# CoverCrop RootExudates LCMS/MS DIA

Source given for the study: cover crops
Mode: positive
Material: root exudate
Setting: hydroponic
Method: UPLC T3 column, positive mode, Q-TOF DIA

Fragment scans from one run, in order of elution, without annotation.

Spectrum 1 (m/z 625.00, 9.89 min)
"m/e","intensity"
"84.9599","0.14"
"98.9623","0.11"
"100.0758","0.10"
"184.0739","0.11"
"201.0472","0.21"
"278.2492","0.09"
"279.0942","0.22"
"319.2224","0.18"
"355.2465","0.14"
"365.1460","0.14"
"371.1630","0.43"
"415.3025","0.24"
"429.2822","0.14"
"453.2926","0.09"
"459.3281","0.12"
"475.3029","0.12"
"497.2740","0.15"
"498.4306","0.34"
"499.4339","0.11"
"503.3531","0.11"
"513.2479","0.12"
"515.2626","0.14"
"516.4417","0.56"
"517.4456","0.19"
"519.3312","0.10"
"545.3281","0.08"
"575.3192","1.00"
"576.3239","0.31"

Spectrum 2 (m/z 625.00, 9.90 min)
"m/e","intensity"
"84.9602","0.15"
"98.9620","0.12"
"100.0760","0.09"
"184.0737","0.13"
"201.0474","0.22"
"278.2494","0.09"
"279.0941","0.23"
"319.2237","0.19"
"327.2497","0.09"
"365.1466","0.13"
"371.1635","0.38"
"399.2729","0.19"
"415.3038","0.16"
"429.2836","0.10"
"459.3305","0.17"
"475.3047","0.12"
"497.2720","0.14"
"498.4313","0.29"
"499.4354","0.09"
"503.3563","0.11"
"513.2475","0.10"
"515.3215","0.13"
"516.4410","0.50"
"517.4445","0.15"
"519.3305","0.10"
"545.3310","0.10"
"575.3195","1.00"
"576.3226","0.31"

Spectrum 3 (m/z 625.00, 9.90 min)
"m/e","intensity"
"84.9605","0.14"
"98.9619","0.11"
"100.0762","0.09"
"184.0736","0.14"
"201.0476","0.23"
"278.2487","0.09"
"279.0939","0.23"
"319.2247","0.21"
"327.2510","0.14"
"365.1464","0.14"
"371.1633","0.37"
"399.2719","0.40"
"415.3034","0.12"
"459.3283","0.24"
"475.3058","0.13"
"497.2729","0.13"
"498.4312","0.21"
"503.3533","0.12"
"513.2459","0.09"
"515.2622","0.09"
"515.3226","0.23"
"516.4429","0.41"
"517.4453","0.10"
"519.3314","0.12"
"545.3304","0.10"
"575.3196","1.00"
"576.3237","0.30"
"581.3668","0.09"

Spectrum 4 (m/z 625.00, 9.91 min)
"m/e","intensity"
"84.9600","0.19"
"98.9625","0.16"
"100.0763","0.13"
"184.0743","0.17"
"201.0469","0.29"
"279.0946","0.30"
"319.2238","0.29"
"327.2502","0.28"
"339.1588","0.17"
"365.1475","0.17"
"371.1635","0.47"
"399.2717","0.86"
"400.2767","0.17"
"409.2668","0.14"
"459.3285","0.42"
"473.3102","0.14"
"475.3064","0.21"
"497.2749","0.15"
"497.3168","0.12"
"498.4316","0.17"
"503.3548","0.15"
"515.3195","0.30"
"516.4429","0.28"
"519.3312","0.15"
"545.3294","0.12"
"551.2862","0.19"
"575.3199","1.00"
"576.3231","0.30"

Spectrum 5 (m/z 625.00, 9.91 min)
"m/e","intensity"
"84.9603","0.16"
"98.9622","0.12"
"100.0760","0.11"
"184.0736","0.11"
"201.0475","0.24"
"227.2009","0.11"
"228.2329","0.15"
"278.2494","0.12"
"279.0945","0.26"
"319.2239","0.24"
"327.2510","0.35"
"339.1599","0.23"
"365.1466","0.14"
"371.1631","0.34"
"399.2719","1.00"
"400.2752","0.21"
"459.3300","0.41"
"473.3101","0.15"
"475.3056","0.14"
"497.3207","0.13"
"503.3559","0.15"
"515.3207","0.23"
"516.4424","0.13"
"519.3313","0.14"
"547.3278","0.11"
"551.2853","0.18"
"575.3200","0.55"
"576.3234","0.16"

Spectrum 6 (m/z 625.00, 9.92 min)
"m/e","intensity"
"84.9597","0.10"
"98.9621","0.09"
"100.0762","0.09"
"201.0473","0.22"
"227.2011","0.10"
"228.2329","0.16"
"278.2496","0.08"
"279.0950","0.21"
"319.2237","0.21"
"324.3267","0.12"
"327.2511","0.36"
"333.1420","0.10"
"339.1585","0.28"
"365.1468","0.09"
"371.1631","0.28"
"399.2722","1.00"
"400.2760","0.20"
"409.2641","0.09"
"439.2663","0.10"
"459.3300","0.33"
"473.3094","0.14"
"475.3069","0.12"
"497.3202","0.10"
"503.3552","0.13"
"515.3175","0.12"
"519.3344","0.11"
"551.2853","0.16"
"575.3204","0.26"

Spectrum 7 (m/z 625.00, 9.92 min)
"m/e","intensity"
"84.9605","0.11"
"98.9616","0.10"
"201.0472","0.20"
"227.2011","0.10"
"228.2322","0.23"
"279.0937","0.21"
"319.2236","0.22"
"324.3268","0.25"
"327.2511","0.40"
"333.1401","0.17"
"339.1586","0.53"
"365.1469","0.10"
"371.1626","0.25"
"399.2718","1.00"
"400.2752","0.20"
"409.2665","0.10"
"459.3282","0.27"
"473.3096","0.15"
"475.3048","0.11"
"497.3184","0.10"
"503.3544","0.17"
"515.3257","0.10"
"519.3319","0.12"
"551.2844","0.15"
"563.3630","0.11"
"575.3199","0.15"
"601.2990","0.09"
"603.4073","0.09"

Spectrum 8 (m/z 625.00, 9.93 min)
"m/e","intensity"
"84.9598","0.12"
"98.9618","0.11"
"100.0761","0.11"
"142.9394","0.14"
"201.0474","0.31"
"227.2016","0.12"
"228.2327","0.32"
"278.2485","0.11"
"279.0936","0.28"
"311.2933","0.12"
"319.2237","0.23"
"324.3264","0.46"
"327.2507","0.47"
"333.1408","0.32"
"339.1585","0.92"
"340.1629","0.13"
"371.1634","0.27"
"399.2722","1.00"
"400.2762","0.21"
"409.2656","0.12"
"443.2989","0.13"
"459.3290","0.22"
"473.3088","0.16"
"475.3077","0.12"
"497.3196","0.10"
"503.3545","0.22"
"519.3310","0.14"
"551.2842","0.16"

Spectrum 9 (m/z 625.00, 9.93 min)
"m/e","intensity"
"84.9597","0.08"
"98.9612","0.08"
"100.0762","0.09"
"142.9394","0.15"
"201.0466","0.20"
"228.2334","0.23"
"279.0940","0.21"
"311.2945","0.10"
"319.2242","0.20"
"324.3264","0.48"
"325.3304","0.10"
"327.2507","0.35"
"333.1408","0.39"
"339.1581","1.00"
"340.1611","0.15"
"371.1636","0.20"
"399.2718","0.55"
"400.2754","0.11"
"409.2675","0.12"
"443.2980","0.25"
"459.3279","0.12"
"473.3081","0.09"
"503.3541","0.24"
"519.3322","0.12"
"551.2836","0.10"
"563.3575","0.09"
"582.4742","0.12"
"603.4078","0.09"

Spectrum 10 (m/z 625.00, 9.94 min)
"m/e","intensity"
"90.0558","0.07"
"100.0766","0.08"
"142.9395","0.14"
"201.0468","0.19"
"227.2014","0.09"
"228.2332","0.16"
"278.2483","0.08"
"279.0939","0.17"
"311.2944","0.07"
"317.1653","0.08"
"319.2248","0.15"
"324.3269","0.50"
"325.3311","0.09"
"327.2509","0.20"
"333.1414","0.39"
"339.1585","1.00"
"340.1615","0.14"
"371.1637","0.15"
"399.2723","0.29"
"409.2663","0.10"
"443.2981","0.42"
"444.3028","0.09"
"503.3555","0.21"
"517.3358","0.07"
"519.3329","0.09"
"551.2856","0.08"
"582.4745","0.15"
"603.4077","0.07"

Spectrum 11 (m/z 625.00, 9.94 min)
"m/e","intensity"
"90.0557","0.08"
"100.0763","0.08"
"105.0703","0.07"
"142.9387","0.14"
"201.0470","0.21"
"227.2013","0.10"
"228.2324","0.10"
"278.2482","0.08"
"279.0941","0.21"
"317.1641","0.08"
"319.2247","0.12"
"324.3269","0.42"
"325.3295","0.08"
"327.2503","0.14"
"333.1408","0.37"
"339.1582","1.00"
"340.1612","0.14"
"371.1635","0.13"
"399.2721","0.13"
"409.2679","0.10"
"443.2982","0.71"
"444.3014","0.14"
"503.3557","0.18"
"517.3359","0.08"
"551.2843","0.07"
"563.3613","0.07"
"582.4736","0.14"
"603.4084","0.08"

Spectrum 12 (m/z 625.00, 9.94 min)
"m/e","intensity"
"90.0555","0.07"
"100.0761","0.08"
"105.0700","0.07"
"133.0874","0.06"
"136.9225","0.07"
"142.9391","0.15"
"201.0471","0.19"
"227.2008","0.12"
"278.2482","0.07"
"279.0940","0.21"
"317.1637","0.06"
"319.2234","0.09"
"324.3263","0.31"
"327.2509","0.09"
"333.1408","0.36"
"339.1577","0.92"
"340.1611","0.13"
"371.1631","0.13"
"409.2675","0.10"
"443.2980","1.00"
"444.3012","0.22"
"503.3549","0.15"
"517.3344","0.10"
"547.3799","0.07"
"551.2832","0.06"
"563.3605","0.06"
"582.4742","0.10"
"603.4061","0.07"

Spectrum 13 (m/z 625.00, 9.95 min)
"m/e","intensity"
"90.0554","0.04"
"100.0765","0.06"
"105.0702","0.06"
"133.0867","0.04"
"136.9227","0.05"
"142.9389","0.11"
"201.0468","0.16"
"227.2008","0.11"
"278.2477","0.05"
"279.0939","0.17"
"317.1640","0.05"
"319.2242","0.07"
"324.3271","0.16"
"327.2505","0.06"
"333.1407","0.26"
"339.1581","0.68"
"340.1619","0.10"
"371.1631","0.12"
"371.2762","0.05"
"409.2652","0.06"
"443.2983","1.00"
"444.3011","0.21"
"503.3552","0.09"
"517.3354","0.09"
"547.3790","0.07"
"551.2836","0.05"
"563.3602","0.04"
"603.4082","0.05"

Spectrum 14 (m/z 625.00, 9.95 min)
"m/e","intensity"
"100.0764","0.05"
"105.0706","0.06"
"136.9223","0.04"
"142.9387","0.09"
"201.0468","0.14"
"227.2010","0.12"
"278.2477","0.05"
"279.0937","0.13"
"317.1638","0.05"
"319.2242","0.05"
"324.3263","0.10"
"327.2522","0.05"
"333.1410","0.22"
"339.1578","0.56"
"340.1617","0.08"
"365.1453","0.04"
"371.1625","0.13"
"371.2771","0.06"
"409.2661","0.06"
"443.2979","1.00"
"444.3014","0.24"
"487.3232","0.10"
"503.3548","0.05"
"517.3340","0.07"
"547.3809","0.07"
"548.2963","0.04"
"563.3604","0.04"
"603.4074","0.05"

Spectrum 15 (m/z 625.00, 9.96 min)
"m/e","intensity"
"100.0762","0.05"
"105.0704","0.06"
"133.0872","0.04"
"142.9390","0.08"
"201.0467","0.12"
"227.2008","0.14"
"278.2480","0.04"
"279.0939","0.12"
"290.2491","0.04"
"317.1637","0.04"
"319.2250","0.06"
"324.3271","0.10"
"327.2499","0.04"
"333.1408","0.21"
"339.1578","0.53"
"340.1620","0.08"
"365.1459","0.06"
"371.1635","0.17"
"371.2752","0.10"
"409.2650","0.05"
"443.2981","1.00"
"444.3017","0.22"
"487.3245","0.24"
"488.3277","0.05"
"517.3336","0.06"
"547.3807","0.08"
"548.2932","0.04"
"603.4088","0.05"

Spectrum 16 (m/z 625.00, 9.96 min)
"m/e","intensity"
"100.0761","0.06"
"105.0704","0.07"
"133.0870","0.05"
"142.9389","0.09"
"201.0468","0.14"
"227.2013","0.18"
"278.2478","0.05"
"279.0943","0.15"
"317.1646","0.05"
"319.2232","0.06"
"324.3266","0.23"
"333.1407","0.24"
"339.1579","0.62"
"340.1616","0.09"
"365.1461","0.09"
"371.1633","0.24"
"371.2765","0.17"
"409.2657","0.07"
"443.2983","1.00"
"444.3016","0.22"
"487.3244","0.58"
"488.3284","0.15"
"517.3351","0.06"
"547.3805","0.09"
"548.2973","0.05"
"570.3083","0.05"
"591.4045","0.05"
"603.4085","0.06"

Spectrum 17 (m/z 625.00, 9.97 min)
"m/e","intensity"
"100.0760","0.05"
"105.0705","0.06"
"133.0867","0.05"
"142.9390","0.08"
"201.0471","0.13"
"227.2005","0.21"
"279.0944","0.14"
"324.3268","0.47"
"325.3299","0.10"
"333.1405","0.21"
"339.1581","0.54"
"340.1621","0.07"
"365.1465","0.11"
"371.1632","0.29"
"371.2762","0.24"
"409.2658","0.08"
"424.1463","0.06"
"443.2982","0.67"
"444.3016","0.14"
"487.3246","1.00"
"488.3277","0.25"
"507.3824","0.08"
"527.2642","0.08"
"529.3646","0.09"
"531.3527","0.09"
"547.3797","0.07"
"591.4075","0.06"
"603.4066","0.05"

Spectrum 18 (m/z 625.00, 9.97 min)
"m/e","intensity"
"100.0753","0.04"
"105.0702","0.04"
"142.9388","0.04"
"201.0463","0.08"
"227.2005","0.19"
"279.0945","0.09"
"324.3261","0.61"
"325.3286","0.12"
"333.1409","0.13"
"339.1576","0.32"
"340.1615","0.04"
"365.1457","0.08"
"371.1626","0.21"
"371.2762","0.19"
"372.2812","0.04"
"409.2653","0.05"
"424.1449","0.04"
"443.2979","0.26"
"444.3014","0.05"
"487.3238","1.00"
"488.3271","0.26"
"489.3303","0.05"
"507.3824","0.10"
"527.2620","0.07"
"529.3640","0.12"
"531.3510","0.16"
"591.4056","0.05"
"603.4095","0.04"

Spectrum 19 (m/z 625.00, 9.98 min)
"m/e","intensity"
"105.0702","0.03"
"201.0469","0.06"
"206.0461","0.04"
"227.2009","0.20"
"279.0939","0.06"
"324.3263","0.71"
"325.3294","0.16"
"333.1413","0.08"
"339.1580","0.21"
"365.1468","0.07"
"371.1627","0.19"
"371.2764","0.14"
"372.1675","0.03"
"406.1723","0.03"
"409.2663","0.04"
"424.1455","0.03"
"443.2975","0.09"
"487.3242","1.00"
"488.3279","0.24"
"489.3297","0.04"
"507.3822","0.12"
"508.3867","0.03"
"527.2625","0.07"
"529.3640","0.14"
"530.3692","0.04"
"531.3510","0.26"
"532.3551","0.07"
"591.4059","0.03"

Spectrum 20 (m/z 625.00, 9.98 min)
"m/e","intensity"
"105.0701","0.03"
"201.0474","0.06"
"206.0462","0.05"
"227.2008","0.24"
"228.2044","0.03"
"279.0937","0.06"
"324.3264","0.85"
"325.3294","0.19"
"333.1404","0.07"
"339.1579","0.17"
"365.1461","0.07"
"371.1628","0.19"
"371.2762","0.11"
"372.1647","0.03"
"424.1451","0.04"
"443.2982","0.03"
"487.3241","1.00"
"488.3279","0.24"
"489.3288","0.04"
"507.3824","0.15"
"508.3857","0.04"
"527.2637","0.08"
"529.3642","0.18"
"530.3673","0.05"
"531.3506","0.50"
"532.3540","0.13"
"540.4410","0.04"
"575.3758","0.04"

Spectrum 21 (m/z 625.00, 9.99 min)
"m/e","intensity"
"105.0705","0.05"
"201.0470","0.06"
"206.0460","0.05"
"227.2010","0.34"
"228.2043","0.05"
"279.0936","0.06"
"324.3264","0.96"
"325.3294","0.22"
"333.1409","0.06"
"339.1579","0.16"
"365.1464","0.09"
"371.1630","0.23"
"371.2755","0.09"
"415.3033","0.05"
"424.1463","0.05"
"487.3239","1.00"
"488.3278","0.23"
"489.3289","0.04"
"507.3820","0.17"
"508.3867","0.04"
"527.2646","0.08"
"529.3649","0.19"
"530.3682","0.05"
"531.3506","0.98"
"532.3544","0.26"
"533.3562","0.05"
"540.4415","0.05"
"575.3766","0.11"

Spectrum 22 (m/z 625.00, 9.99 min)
"m/e","intensity"
"105.0702","0.04"
"201.0467","0.04"
"206.0462","0.03"
"227.2012","0.30"
"228.2047","0.04"
"279.0942","0.04"
"324.3263","0.53"
"325.3298","0.12"
"333.1411","0.03"
"339.1578","0.09"
"365.1463","0.07"
"371.1630","0.17"
"371.2754","0.04"
"372.1673","0.03"
"415.3030","0.07"
"424.1460","0.03"
"487.3245","0.49"
"488.3276","0.12"
"507.3830","0.10"
"527.2639","0.05"
"529.3651","0.12"
"530.3679","0.03"
"531.3507","1.00"
"532.3544","0.26"
"533.3566","0.05"
"540.4423","0.03"
"575.3766","0.18"
"576.3804","0.05"

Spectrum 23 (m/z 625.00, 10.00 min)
"m/e","intensity"
"105.0700","0.03"
"201.0470","0.03"
"227.2008","0.30"
"228.2040","0.05"
"279.0944","0.03"
"324.3264","0.29"
"325.3295","0.06"
"339.1578","0.06"
"365.1457","0.06"
"371.1629","0.16"
"372.1665","0.03"
"415.3026","0.09"
"424.1454","0.03"
"487.3240","0.25"
"488.3279","0.06"
"507.3826","0.06"
"526.2823","0.03"
"527.2660","0.03"
"529.3638","0.06"
"531.3503","1.00"
"531.5836","0.03"
"532.3542","0.27"
"533.3566","0.05"
"547.3254","0.03"
"548.2995","0.03"
"575.3763","0.30"
"576.3796","0.09"
"619.4006","0.03"

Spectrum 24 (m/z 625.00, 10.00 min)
"m/e","intensity"
"105.0702","0.04"
"201.0470","0.03"
"227.2010","0.34"
"228.2044","0.05"
"279.0946","0.03"
"324.3264","0.16"
"325.3296","0.03"
"339.1581","0.05"
"365.1459","0.06"
"371.1629","0.16"
"372.1660","0.03"
"415.3035","0.11"
"424.1457","0.03"
"487.3243","0.12"
"488.3280","0.03"
"507.3820","0.03"
"529.3636","0.04"
"531.3504","1.00"
"531.5836","0.03"
"532.3541","0.27"
"533.3555","0.05"
"547.3245","0.03"
"548.2983","0.03"
"570.3092","0.03"
"575.3763","0.52"
"576.3796","0.16"
"577.3824","0.03"
"619.4025","0.07"

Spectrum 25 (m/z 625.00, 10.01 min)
"m/e","intensity"
"105.0699","0.04"
"227.2010","0.45"
"228.2047","0.07"
"279.0941","0.03"
"324.3264","0.10"
"339.1585","0.05"
"365.1462","0.07"
"371.1629","0.19"
"372.1662","0.03"
"415.3034","0.16"
"416.3070","0.04"
"424.1450","0.03"
"487.3241","0.06"
"531.3504","1.00"
"531.5838","0.03"
"532.3541","0.26"
"533.3561","0.05"
"547.3256","0.03"
"548.2989","0.04"
"570.3079","0.04"
"575.3765","0.92"
"575.6193","0.03"
"576.3799","0.27"
"577.3821","0.06"
"591.3516","0.04"
"592.3284","0.04"
"619.4025","0.17"
"620.4059","0.05"

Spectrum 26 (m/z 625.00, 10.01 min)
"m/e","intensity"
"105.0699","0.03"
"133.0870","0.03"
"201.0470","0.02"
"227.2010","0.42"
"228.2042","0.06"
"279.0942","0.02"
"324.3260","0.03"
"339.1587","0.03"
"365.1455","0.06"
"371.1631","0.16"
"372.1664","0.03"
"415.3031","0.14"
"416.3069","0.03"
"424.1453","0.03"
"531.3503","0.62"
"532.3538","0.16"
"533.3571","0.03"
"548.2975","0.03"
"570.3085","0.03"
"575.3765","1.00"
"575.6191","0.03"
"576.3798","0.29"
"577.3826","0.06"
"591.3513","0.05"
"592.3245","0.03"
"614.3331","0.02"
"619.4027","0.30"
"620.4066","0.09"

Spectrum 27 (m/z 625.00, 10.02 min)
"m/e","intensity"
"105.0701","0.02"
"133.0869","0.02"
"227.2009","0.41"
"228.2042","0.06"
"279.0943","0.02"
"365.1458","0.06"
"371.1628","0.14"
"372.1667","0.03"
"406.1725","0.02"
"415.3027","0.10"
"416.3063","0.02"
"424.1447","0.03"
"459.3292","0.03"
"531.3505","0.34"
"532.3537","0.09"
"570.3082","0.02"
"575.3763","1.00"
"575.6190","0.04"
"576.3794","0.29"
"577.3818","0.06"
"591.3514","0.05"
"592.3276","0.03"
"614.3322","0.02"
"619.4026","0.47"
"620.4064","0.14"
"621.4080","0.04"

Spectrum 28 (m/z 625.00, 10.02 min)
"m/e","intensity"
"105.0703","0.02"
"133.0863","0.03"
"201.0465","0.02"
"227.2010","0.49"
"228.2045","0.07"
"279.0943","0.02"
"365.1457","0.06"
"371.1628","0.16"
"372.1664","0.03"
"415.3029","0.08"
"424.1458","0.03"
"459.3289","0.06"
"531.3502","0.19"
"532.3538","0.05"
"575.3765","1.00"
"575.6191","0.04"
"576.3800","0.29"
"577.3813","0.06"
"591.3512","0.05"
"614.3334","0.02"
"614.4472","0.02"
"619.4026","0.75"
"619.6544","0.02"
"620.4062","0.23"
"621.4088","0.06"

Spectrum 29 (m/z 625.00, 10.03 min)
"m/e","intensity"
"133.0866","0.03"
"201.0467","0.02"
"227.2010","0.51"
"228.2042","0.07"
"279.0940","0.03"
"365.1459","0.05"
"371.1630","0.16"
"372.1660","0.03"
"415.3019","0.05"
"424.1451","0.03"
"443.2064","0.03"
"459.3289","0.10"
"460.3338","0.02"
"531.3501","0.09"
"532.3543","0.02"
"575.3762","0.81"
"575.6188","0.03"
"576.3797","0.23"
"577.3826","0.05"
"591.3503","0.04"
"597.4204","0.02"
"614.4478","0.03"
"619.4023","1.00"
"619.6539","0.03"
"620.4064","0.31"
"621.4083","0.07"

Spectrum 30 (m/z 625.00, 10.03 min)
"m/e","intensity"
"133.0871","0.03"
"227.2008","0.48"
"228.2043","0.07"
"279.0937","0.02"
"341.2659","0.02"
"365.1459","0.05"
"371.1626","0.14"
"372.1664","0.02"
"415.3036","0.03"
"424.1454","0.02"
"443.2052","0.04"
"459.3288","0.12"
"460.3322","0.03"
"483.3675","0.03"
"531.3499","0.04"
"575.3762","0.50"
"576.3796","0.15"
"577.3813","0.03"
"591.3511","0.03"
"597.4200","0.03"
"614.4468","0.04"
"619.4025","1.00"
"619.6542","0.04"
"620.4058","0.31"
"621.4087","0.07"
